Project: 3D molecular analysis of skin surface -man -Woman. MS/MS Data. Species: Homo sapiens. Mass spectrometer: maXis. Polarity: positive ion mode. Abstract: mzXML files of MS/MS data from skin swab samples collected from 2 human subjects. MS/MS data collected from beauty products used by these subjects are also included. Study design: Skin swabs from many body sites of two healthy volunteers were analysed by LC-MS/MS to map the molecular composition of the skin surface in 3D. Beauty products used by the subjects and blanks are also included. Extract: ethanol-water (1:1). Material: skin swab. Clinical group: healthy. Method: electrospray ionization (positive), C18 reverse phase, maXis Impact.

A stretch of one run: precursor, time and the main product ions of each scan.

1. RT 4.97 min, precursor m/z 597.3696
143.877 / 30
152.105 / 33
220.235 / 26
221.137 / 35
239.139 / 33
248.090 / 30
269.115 / 35
273.192 / 22
277.203 / 21
293.128 / 27
329.078 / 44
337.196 / 24
370.918 / 23
377.250 / 34
472.195 / 27
476.321 / 23
477.112 / 28
499.366 / 26
507.103 / 24
513.053 / 22
551.351 / 21
555.161 / 28
555.217 / 22
559.149 / 37
563.274 / 30
563.307 / 26
595.327 / 38
597.363 / 100

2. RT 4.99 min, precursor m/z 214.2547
87.991 / 10
111.122 / 10
113.094 / 5
121.124 / 9
125.987 / 12
154.934 / 7
159.060 / 9
174.997 / 9
176.091 / 10
183.110 / 8
185.117 / 6
192.834 / 15
195.026 / 8
199.116 / 10
202.107 / 12
207.891 / 10
212.153 / 10
214.253 / 100

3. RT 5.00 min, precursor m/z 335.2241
135.003 / 45
136.040 / 100
156.981 / 59
158.972 / 49
234.749 / 43
251.017 / 64
255.114 / 59
279.155 / 54
286.942 / 25
294.120 / 62
309.056 / 54
319.183 / 77
333.144 / 54
333.196 / 39
333.218 / 72
333.290 / 39

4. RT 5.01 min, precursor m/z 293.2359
114.095 / 16
121.100 / 19
134.829 / 28
140.114 / 28
160.132 / 100
160.159 / 26
161.143 / 31
175.031 / 18
196.982 / 25
213.006 / 15
245.206 / 12
255.222 / 27
273.205 / 21
276.912 / 14
280.136 / 23

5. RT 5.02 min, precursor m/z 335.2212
111.046 / 20
112.984 / 25
137.057 / 21
167.103 / 20
199.138 / 19
223.091 / 20
226.098 / 25
233.090 / 25
241.060 / 16
247.085 / 28
256.129 / 8
287.084 / 18
296.846 / 6
333.198 / 39
335.219 / 100

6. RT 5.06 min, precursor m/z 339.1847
205.026 / 5
219.052 / 35
230.249 / 35
244.748 / 28
244.991 / 28
278.148 / 26
279.165 / 27
283.062 / 37
284.913 / 44
292.157 / 48
297.138 / 40
320.164 / 37
330.697 / 53
334.290 / 27
337.108 / 100
337.229 / 30

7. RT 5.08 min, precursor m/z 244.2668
116.068 / 13
125.096 / 12
162.112 / 26
167.106 / 12
192.135 / 25
205.122 / 17
208.911 / 15
209.121 / 5
209.149 / 23
212.148 / 23
226.178 / 13
229.019 / 20
241.988 / 28
242.294 / 13
244.263 / 100

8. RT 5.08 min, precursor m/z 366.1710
98.036 / 13
156.110 / 17
217.092 / 11
225.102 / 5
259.289 / 14
273.926 / 8
292.226 / 6
307.097 / 16
308.018 / 17
308.130 / 12
313.209 / 12
364.241 / 3
366.168 / 100

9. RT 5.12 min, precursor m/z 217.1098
125.981 / 59
134.878 / 48
135.005 / 31
144.087 / 81
184.095 / 100
190.113 / 93
215.087 / 67
215.149 / 48

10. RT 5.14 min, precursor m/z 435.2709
145.097 / 16
146.937 / 38
174.069 / 60
188.110 / 58
204.980 / 54
257.909 / 46
259.208 / 37
279.141 / 40
309.311 / 15
320.253 / 40
322.158 / 44
323.839 / 25
323.996 / 58
326.167 / 66
331.787 / 46
332.981 / 47
339.352 / 37
376.983 / 37
379.181 / 38
398.896 / 44
414.747 / 25
415.233 / 61
417.247 / 45
417.499 / 29
418.016 / 30
418.298 / 46
433.263 / 40
435.270 / 100

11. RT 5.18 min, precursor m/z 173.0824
125.129 / 28
130.011 / 18
132.002 / 22
132.105 / 23
133.031 / 27
153.964 / 25
173.078 / 100

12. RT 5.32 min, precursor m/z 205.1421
100.990 / 23
125.992 / 49
128.004 / 32
145.928 / 19
158.003 / 31
168.136 / 5
186.170 / 100
205.142 / 56

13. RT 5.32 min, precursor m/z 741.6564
126.135 / 9
157.001 / 14
165.889 / 12
206.813 / 11
212.934 / 11
221.140 / 15
265.248 / 11
268.068 / 12
268.263 / 100
269.266 / 17
270.272 / 9
325.334 / 13
327.189 / 11
362.746 / 14
366.052 / 16
371.322 / 32
372.325 / 25
373.333 / 12
393.312 / 47
394.314 / 14
443.163 / 12
500.314 / 9
566.245 / 15
647.231 / 17
710.372 / 16
724.358 / 10
739.276 / 11
739.477 / 13

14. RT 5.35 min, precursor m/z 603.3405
80.015 / 25
104.871 / 27
125.100 / 26
126.104 / 22
135.003 / 21
189.116 / 25
227.128 / 59
243.172 / 20
245.137 / 31
310.232 / 41
318.285 / 22
360.899 / 23
397.222 / 97
398.221 / 25
405.907 / 21
415.222 / 47
416.236 / 22
417.238 / 29
427.316 / 25
488.328 / 21
533.337 / 21
540.938 / 27
549.305 / 54
567.312 / 100
568.315 / 56
585.323 / 69
587.409 / 26
601.370 / 27

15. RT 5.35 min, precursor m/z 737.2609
81.965 / 36
137.059 / 26
147.116 / 24
204.138 / 23
208.238 / 36
212.914 / 27
268.274 / 29
279.155 / 24
321.209 / 33
355.862 / 24
389.238 / 27
393.304 / 26
437.189 / 28
438.197 / 23
447.228 / 24
449.292 / 23
453.167 / 100
520.224 / 24
545.302 / 25
563.044 / 24
563.440 / 28
600.031 / 34
617.521 / 26
641.084 / 25
705.416 / 25
734.480 / 27
735.295 / 28
735.377 / 26

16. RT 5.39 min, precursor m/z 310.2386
107.108 / 56
108.059 / 89
133.821 / 89
139.079 / 80
154.986 / 28
169.126 / 74
188.003 / 91
189.034 / 41
223.222 / 43
226.217 / 78
243.104 / 100
246.201 / 57
258.853 / 35
265.115 / 78
268.260 / 57
284.900 / 57
289.893 / 57
291.194 / 93
294.287 / 28
295.189 / 69
298.783 / 24
305.877 / 44
307.773 / 22
308.227 / 63

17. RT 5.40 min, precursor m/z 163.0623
101.955 / 43
119.844 / 40
120.081 / 35
128.893 / 40
131.073 / 50
131.153 / 11
139.016 / 43
161.112 / 100

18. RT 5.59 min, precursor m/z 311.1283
83.959 / 16
126.979 / 12
127.112 / 13
135.081 / 13
142.939 / 38
143.117 / 4
149.065 / 15
171.133 / 16
221.981 / 10
227.077 / 15
249.792 / 14
252.059 / 11
268.264 / 15
298.206 / 14
309.128 / 14
309.164 / 15
311.127 / 100

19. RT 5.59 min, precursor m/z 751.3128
90.052 / 19
174.082 / 13
179.075 / 12
185.168 / 15
213.114 / 11
235.176 / 15
265.137 / 12
265.208 / 13
303.109 / 12
337.099 / 30
388.119 / 14
396.281 / 14
414.002 / 15
429.218 / 15
433.186 / 12
433.256 / 14
434.259 / 15
437.192 / 100
437.970 / 14
438.191 / 34
439.190 / 15
559.361 / 14
592.309 / 12
611.270 / 11
697.399 / 13
727.237 / 14
749.369 / 18
749.418 / 13

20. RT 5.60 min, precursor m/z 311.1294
124.893 / 6
141.929 / 4
142.942 / 14
154.070 / 7
177.091 / 12
181.158 / 2
189.200 / 5
211.936 / 1
219.996 / 5
221.874 / 8
230.883 / 7
240.949 / 6
294.116 / 9
311.126 / 100

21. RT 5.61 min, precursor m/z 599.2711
145.104 / 26
219.895 / 19
220.134 / 26
258.069 / 25
258.878 / 26
278.118 / 34
311.123 / 100
312.114 / 23
313.121 / 40
315.188 / 34
329.153 / 24
335.229 / 24
337.119 / 34
337.272 / 26
352.289 / 35
373.191 / 22
385.204 / 30
393.154 / 20
411.067 / 26
465.164 / 35
495.132 / 26
501.935 / 18
514.059 / 28
565.700 / 26
592.551 / 18
596.487 / 23
597.361 / 26
597.410 / 30

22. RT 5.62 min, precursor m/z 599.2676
142.942 / 17
144.939 / 11
153.094 / 12
160.950 / 6
311.125 / 33
312.130 / 15
313.125 / 10
323.116 / 8
327.102 / 11
329.128 / 11
331.229 / 9
333.159 / 10
337.272 / 7
431.076 / 12
444.773 / 13
447.404 / 9
448.065 / 8
451.255 / 9
457.432 / 14
501.280 / 9
502.591 / 13
554.303 / 14
556.221 / 14
571.542 / 7
581.332 / 7
582.527 / 9
597.310 / 9
599.266 / 100

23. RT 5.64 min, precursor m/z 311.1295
101.852 / 3
107.989 / 3
125.098 / 5
125.999 / 3
142.940 / 34
143.019 / 5
161.105 / 4
167.054 / 3
177.059 / 5
177.194 / 5
191.040 / 5
211.921 / 3
230.886 / 4
235.158 / 4
236.126 / 4
251.077 / 3
273.946 / 3
279.185 / 4
281.193 / 4
292.191 / 4
293.140 / 5
293.196 / 4
293.220 / 4
294.219 / 3
296.292 / 4
309.126 / 4
309.205 / 5
311.126 / 100

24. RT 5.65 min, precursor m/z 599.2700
87.060 / 16
142.940 / 13
144.111 / 9
190.050 / 13
259.087 / 10
290.853 / 10
311.124 / 25
312.129 / 10
314.298 / 8
326.207 / 8
333.206 / 12
381.117 / 13
387.124 / 10
392.010 / 10
400.464 / 13
439.229 / 13
459.200 / 11
506.560 / 10
534.054 / 8
557.174 / 9
561.372 / 10
579.242 / 9
579.591 / 11
582.335 / 10
592.169 / 8
597.323 / 8
597.357 / 8
599.261 / 100

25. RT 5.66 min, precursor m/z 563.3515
140.892 / 22
209.098 / 23
212.104 / 22
235.793 / 21
243.138 / 18
250.141 / 19
250.850 / 19
277.903 / 21
281.170 / 20
291.182 / 20
319.186 / 18
333.235 / 21
347.094 / 17
376.277 / 21
397.241 / 19
425.134 / 22
437.321 / 19
438.270 / 23
438.745 / 22
449.284 / 16
455.034 / 19
502.047 / 20
503.345 / 17
504.113 / 23
506.283 / 18
543.273 / 20
547.321 / 17
561.320 / 100

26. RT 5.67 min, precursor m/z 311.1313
124.081 / 40
136.071 / 19
142.940 / 100
146.079 / 65
153.123 / 31
169.069 / 38
182.038 / 34
211.134 / 40
223.094 / 37
229.070 / 49
229.208 / 32
231.002 / 28
268.264 / 38
270.191 / 17
271.281 / 41
285.276 / 61
290.042 / 26
292.729 / 28
293.223 / 33
296.106 / 34
306.870 / 10
309.130 / 44
309.158 / 56

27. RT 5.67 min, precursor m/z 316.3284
80.952 / 19
95.088 / 60
97.099 / 62
102.081 / 18
105.035 / 72
131.933 / 100
142.905 / 51
149.063 / 64
152.169 / 69
162.969 / 42
187.979 / 79
237.232 / 53
239.000 / 56
243.132 / 58
249.000 / 36
254.279 / 22
258.275 / 60
259.282 / 68
273.087 / 51
296.288 / 61
297.255 / 61

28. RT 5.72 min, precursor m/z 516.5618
97.971 / 32
134.998 / 35
184.070 / 34
237.176 / 30
243.026 / 36
245.224 / 30
249.104 / 32
258.232 / 42
258.278 / 100
259.274 / 37
291.161 / 34
294.168 / 38
311.118 / 30
356.284 / 30
373.229 / 33
375.100 / 30
386.099 / 33
401.229 / 30
403.924 / 30
419.246 / 30
423.163 / 32
443.125 / 32
475.266 / 34
477.125 / 40
490.211 / 37
495.318 / 38
499.308 / 33
514.975 / 32

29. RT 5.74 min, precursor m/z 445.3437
121.099 / 4
136.931 / 7
181.938 / 5
223.064 / 6
232.113 / 4
292.879 / 4
311.211 / 4
320.294 / 5
328.147 / 3
342.263 / 6
358.905 / 5
361.216 / 5
361.935 / 6
362.109 / 6
376.183 / 6
380.080 / 4
384.204 / 5
387.327 / 15
388.323 / 6
396.967 / 4
409.313 / 4
416.292 / 5
421.269 / 4
425.240 / 4
442.320 / 4
443.291 / 5
443.322 / 5
445.337 / 100

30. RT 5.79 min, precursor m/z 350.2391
91.060 / 13
97.916 / 5
140.037 / 100
151.096 / 16
158.967 / 13
167.902 / 11
215.193 / 4
216.916 / 5
218.178 / 19
241.084 / 16
251.168 / 14
251.961 / 14
257.925 / 12
289.910 / 15
291.155 / 9
291.793 / 12
307.257 / 9
311.123 / 11
311.865 / 12
345.701 / 10

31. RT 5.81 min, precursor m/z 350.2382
122.034 / 14
123.036 / 15
140.039 / 100
141.043 / 13
167.034 / 19
202.888 / 11
225.894 / 9
236.089 / 12
269.213 / 12
276.107 / 17
290.079 / 16
292.964 / 16
293.052 / 6
307.270 / 13
331.265 / 15
344.359 / 9
348.170 / 14
348.243 / 21

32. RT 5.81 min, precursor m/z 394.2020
136.926 / 52
168.984 / 96
174.886 / 83
190.970 / 76
211.206 / 83
268.272 / 91
270.973 / 76
271.795 / 61
285.004 / 65
292.011 / 72
300.164 / 91
351.378 / 43
354.185 / 63
372.149 / 72
374.684 / 100
381.735 / 89
392.247 / 50
392.377 / 76

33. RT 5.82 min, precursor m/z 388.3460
168.979 / 45
197.222 / 47
218.970 / 44
239.946 / 50
240.924 / 46
244.919 / 46
253.124 / 35
269.177 / 38
269.249 / 100
270.258 / 52
320.855 / 42
345.975 / 38
349.181 / 43
350.171 / 41
361.311 / 37
386.320 / 64
386.372 / 19

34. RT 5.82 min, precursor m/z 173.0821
130.009 / 25
130.043 / 29
130.959 / 38
154.961 / 30
164.114 / 5
173.079 / 100

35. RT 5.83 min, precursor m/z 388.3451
106.044 / 5
107.089 / 12
136.182 / 9
156.984 / 19
167.031 / 13
173.914 / 15
178.992 / 17
228.838 / 17
248.112 / 16
249.758 / 12
269.122 / 12
269.250 / 25
269.834 / 17
270.252 / 15
296.014 / 12
297.920 / 10
301.165 / 12
325.966 / 4
341.665 / 15
344.973 / 13
371.275 / 9
379.363 / 8
386.056 / 14
386.337 / 12
388.340 / 100

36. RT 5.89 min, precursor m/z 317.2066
121.062 / 25
149.060 / 22
175.218 / 12
176.170 / 6
197.983 / 31
198.022 / 5
212.127 / 28
217.925 / 22
236.212 / 21
256.957 / 24
269.177 / 23
274.803 / 9
275.017 / 20
276.038 / 16
301.217 / 20
315.225 / 100
315.679 / 7

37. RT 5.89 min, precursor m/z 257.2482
93.076 / 65
109.069 / 69
109.107 / 76
124.958 / 57
126.966 / 100
149.128 / 79
183.108 / 72
189.858 / 48
190.129 / 65
190.956 / 59
211.117 / 83
219.152 / 74
238.216 / 50
241.282 / 26
255.196 / 79
257.249 / 71

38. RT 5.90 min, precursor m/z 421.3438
151.118 / 44
153.103 / 21
155.055 / 34
233.938 / 31
275.202 / 34
284.027 / 35
296.299 / 39
300.116 / 22
305.254 / 33
318.281 / 36
320.293 / 100
321.665 / 28
337.101 / 35
339.088 / 33
346.045 / 34
347.290 / 26
353.175 / 34
363.332 / 33
364.328 / 34
373.056 / 36
378.170 / 36
384.204 / 31
395.275 / 37
401.432 / 30
402.266 / 26
413.702 / 23
418.126 / 22
419.225 / 50

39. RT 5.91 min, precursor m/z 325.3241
111.089 / 55
119.981 / 6
125.109 / 48
126.959 / 56
141.101 / 73
142.178 / 42
143.877 / 46
144.934 / 32
169.199 / 37
193.113 / 20
201.951 / 38
228.203 / 30
239.211 / 49
265.254 / 53
281.295 / 100
282.861 / 11
285.275 / 55
286.274 / 72
296.288 / 28
301.161 / 42
303.286 / 37
308.297 / 47
323.148 / 55

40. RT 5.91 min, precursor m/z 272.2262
95.085 / 37
137.017 / 25
139.075 / 24
158.960 / 27
164.155 / 24
168.005 / 45
185.035 / 34
187.962 / 33
224.941 / 45
231.967 / 23
255.069 / 34
255.190 / 29
270.213 / 44
270.318 / 20
272.224 / 100

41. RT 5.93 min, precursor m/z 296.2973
127.147 / 79
135.120 / 48
141.001 / 64
159.955 / 65
160.134 / 76
181.163 / 60
212.980 / 57
219.196 / 64
221.116 / 65
223.127 / 67
233.057 / 64
257.244 / 100
261.182 / 12
277.213 / 48
278.214 / 64
285.192 / 60
290.181 / 83
294.269 / 83

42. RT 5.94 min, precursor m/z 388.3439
95.085 / 11
108.103 / 8
136.924 / 7
149.096 / 12
154.820 / 12
207.980 / 9
217.098 / 4
238.173 / 11
251.172 / 7
269.248 / 31
270.249 / 13
298.109 / 18
306.044 / 5
309.717 / 12
312.807 / 5
314.111 / 11
346.094 / 19
350.674 / 13
370.336 / 10
386.071 / 4
386.328 / 11
388.344 / 100

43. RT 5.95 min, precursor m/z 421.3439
137.066 / 13
154.162 / 20
165.161 / 18
198.179 / 14
224.881 / 17
235.200 / 18
244.888 / 15
260.177 / 21
262.171 / 16
291.257 / 13
296.284 / 11
296.322 / 12
298.326 / 22
303.175 / 15
309.297 / 12
320.292 / 16
324.760 / 12
327.981 / 20
328.201 / 11
347.120 / 16
358.936 / 15
363.350 / 20
370.007 / 13
400.791 / 22
417.788 / 12
419.246 / 13
419.278 / 15
421.339 / 100

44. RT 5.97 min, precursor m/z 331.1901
105.070 / 9
135.005 / 9
167.108 / 12
176.049 / 10
193.016 / 12
219.981 / 12
229.030 / 4
242.976 / 10
245.059 / 10
253.210 / 36
257.187 / 9
259.019 / 13
271.913 / 11
272.097 / 12
289.157 / 37
289.899 / 10
290.145 / 12
293.206 / 8
297.948 / 11
307.190 / 13
323.226 / 13
327.340 / 4
329.193 / 9
329.254 / 9
331.187 / 100

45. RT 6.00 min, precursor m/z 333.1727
95.004 / 11
112.118 / 18
127.080 / 18
175.128 / 17
243.181 / 12
252.131 / 16
253.184 / 17
253.212 / 100
253.817 / 6
254.215 / 9
255.199 / 11
260.327 / 6
263.180 / 11
286.096 / 11
291.005 / 16
291.718 / 7
298.697 / 16
313.177 / 13
317.208 / 16
331.062 / 17
331.185 / 10
331.339 / 16

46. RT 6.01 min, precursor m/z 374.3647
158.972 / 25
179.167 / 26
196.111 / 21
207.133 / 28
219.851 / 38
229.054 / 26
251.831 / 11
253.212 / 100
254.056 / 34
254.216 / 25
270.281 / 37
283.279 / 28
312.336 / 27
314.333 / 35
316.297 / 26
328.695 / 20
333.172 / 41
334.169 / 27
335.170 / 26
337.345 / 27
339.369 / 5
351.176 / 34
355.291 / 29
359.312 / 26
362.746 / 21
372.164 / 26
372.349 / 59
372.414 / 4

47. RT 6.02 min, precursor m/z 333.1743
208.054 / 10
243.199 / 7
252.776 / 10
253.212 / 100
253.300 / 5
253.780 / 8
254.218 / 9
277.249 / 10
287.154 / 16
291.226 / 14
294.208 / 2
331.109 / 12
331.175 / 7
331.225 / 10

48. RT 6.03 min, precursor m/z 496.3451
104.109 / 100
105.028 / 25
120.077 / 20
152.041 / 68
184.070 / 63
184.089 / 79
225.078 / 44
231.104 / 35
241.152 / 69
257.142 / 34
265.082 / 56
277.146 / 75
316.192 / 56
331.950 / 41
345.194 / 39
355.096 / 17
367.152 / 56
368.148 / 48
372.107 / 20
395.177 / 51
404.196 / 38
409.205 / 51
413.131 / 69
424.896 / 45
449.802 / 48
455.136 / 48
470.726 / 77

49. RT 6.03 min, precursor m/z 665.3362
78.970 / 17
82.106 / 18
105.081 / 15
110.973 / 15
111.046 / 20
133.085 / 17
140.994 / 16
142.938 / 30
197.834 / 15
219.099 / 17
253.099 / 16
259.173 / 13
279.154 / 14
285.175 / 17
289.165 / 15
291.195 / 19
295.148 / 17
335.068 / 14
351.192 / 13
355.151 / 100
356.160 / 28
357.154 / 25
358.276 / 16
369.207 / 16
411.236 / 14
440.268 / 19
628.313 / 14
658.794 / 19

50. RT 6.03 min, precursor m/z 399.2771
136.921 / 24
169.007 / 16
170.857 / 15
195.925 / 26
216.046 / 17
234.027 / 19
266.952 / 28
296.296 / 100
297.293 / 33
306.012 / 16
315.269 / 14
321.240 / 18
347.120 / 22
347.238 / 4
354.927 / 24
356.144 / 19
357.143 / 48
358.155 / 12
379.204 / 23
379.305 / 13
390.420 / 23
395.984 / 13
397.312 / 21

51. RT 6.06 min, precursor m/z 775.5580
166.099 / 21
182.986 / 21
216.851 / 20
265.179 / 23
282.995 / 25
307.131 / 24
308.112 / 24
334.893 / 21
340.959 / 25
355.156 / 28
393.122 / 22
399.269 / 100
400.275 / 29
400.914 / 27
403.068 / 29
430.258 / 21
437.291 / 23
460.057 / 22
479.301 / 21
515.300 / 28
532.440 / 34
601.346 / 23
610.330 / 29
660.424 / 24
681.300 / 21
684.305 / 32
695.308 / 23
772.295 / 23
